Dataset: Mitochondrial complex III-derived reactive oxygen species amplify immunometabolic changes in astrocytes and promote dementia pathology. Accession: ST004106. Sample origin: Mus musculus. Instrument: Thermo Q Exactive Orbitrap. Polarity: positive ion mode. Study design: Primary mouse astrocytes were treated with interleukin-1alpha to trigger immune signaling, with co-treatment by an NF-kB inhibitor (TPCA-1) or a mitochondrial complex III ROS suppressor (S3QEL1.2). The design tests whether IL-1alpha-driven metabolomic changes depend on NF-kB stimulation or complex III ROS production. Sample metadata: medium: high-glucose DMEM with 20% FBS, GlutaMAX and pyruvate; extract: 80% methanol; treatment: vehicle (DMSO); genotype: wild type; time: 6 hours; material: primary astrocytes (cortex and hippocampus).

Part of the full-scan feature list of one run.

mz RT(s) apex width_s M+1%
185.291 118 5.4e4 33 -
373.324 118 5.4e4 13 -
159.157 119 1.5e5 14 -
358.222 119 1.2e5 19 -
416.290 119 7.9e4 12 -
386.301 119 5.7e4 12 -
292.226 119 5.6e4 8 -
572.370 121 2.2e5 22 -
199.180 121 2.0e5 26 -
172.169 121 1.5e5 13 -
288.253 121 1.5e5 20 -
725.556 121 1.0e5 24 -
419.240 121 7.6e4 22 -
285.094 121 6.4e4 16 -
538.519 121 5.9e4 11 -
326.253 122 2.6e5 12 -
291.179 122 1.4e5 10 -
278.247 122 7.7e4 16 -
237.196 122 6.7e4 74 -
197.153 122 5.6e4 7 -
360.362 122 4.9e4 18 -
207.159 123 1.1e5 12 -
696.436 123 1.0e5 13 -
295.226 123 8.8e4 13 -
466.175 123 7.7e4 16 -
450.358 123 7.1e4 12 -
244.227 123 7.1e4 7 -
357.235 123 6.6e4 11 -
308.206 123 5.6e4 10 -
349.233 123 5.5e4 6 -
509.379 123 5.2e4 18 -
429.376 123 4.7e4 12 -
330.263 124 1.9e5 13 -
573.374 124 9.4e4 16 -
143.118 124 7.4e4 15 -
313.237 124 7.4e4 14 -
123.080 124 7.4e4 18 -
554.287 124 4.6e4 12 -
199.169 124 4.3e4 10 -
448.341 125 3.0e5 22 31
570.355 125 2.5e5 18 -
652.410 125 1.8e5 17 34
218.154 125 8.2e4 8 -
446.326 125 7.4e4 18 -
359.164 125 5.9e4 10 -
190.107 125 4.0e4 54 -
608.384 127 2.8e5 17 32
506.360 127 1.2e5 25 36
428.374 127 1.1e5 23 -
530.287 127 9.1e4 19 -
115.075 127 4.8e4 21 -
548.370 127 4.7e4 10 -
508.376 128 1.9e5 24 -
494.360 128 1.6e5 27 -
288.289 128 1.1e5 24 -
170.129 128 1.0e5 37 -
333.334 128 8.8e4 25 -
230.211 128 8.1e4 13 -
147.076 128 7.1e4 80 -
550.386 128 6.2e4 21 -
422.326 128 5.3e4 18 -
525.374 129 4.2e5 22 19
564.358 129 3.6e5 17 32
546.355 129 2.8e5 18 30
568.339 129 1.9e5 21 32
414.357 129 5.0e4 16 -
172.152 129 4.6e4 69 -
424.341 130 1.5e5 21 32
216.196 130 1.1e5 13 -
434.339 130 1.0e5 21 -
571.358 130 8.8e4 18 -
530.323 130 7.9e4 22 -
285.205 130 5.0e4 7 -
204.138 130 4.8e4 9 -
909.543 130 4.7e4 7 -
83.063 130 4.2e4 6 -
466.298 130 3.8e4 9 -
346.258 130 3.7e4 12 -
332.330 131 3.1e5 28 -
480.344 131 2.8e5 22 31
510.355 131 1.2e5 25 -
344.242 131 7.7e4 16 -
302.232 131 6.7e4 12 -
127.112 131 4.5e4 10 -
128.143 131 3.4e4 51 -
508.340 133 1.2e5 18 40
246.152 133 1.2e5 11 -
528.308 133 8.7e4 21 -
297.242 133 7.3e4 17 -
566.321 133 5.4e4 12 -
318.300 133 5.1e4 18 -
501.335 133 4.9e4 14 -
179.063 133 3.8e4 14 -
257.222 133 3.8e4 11 -
267.195 133 3.4e4 7 -
518.321 134 2.2e5 21 -
396.310 134 1.4e5 21 -
386.326 134 8.8e4 21 -
402.296 134 3.9e4 9 -
466.329 135 2.0e5 25 27
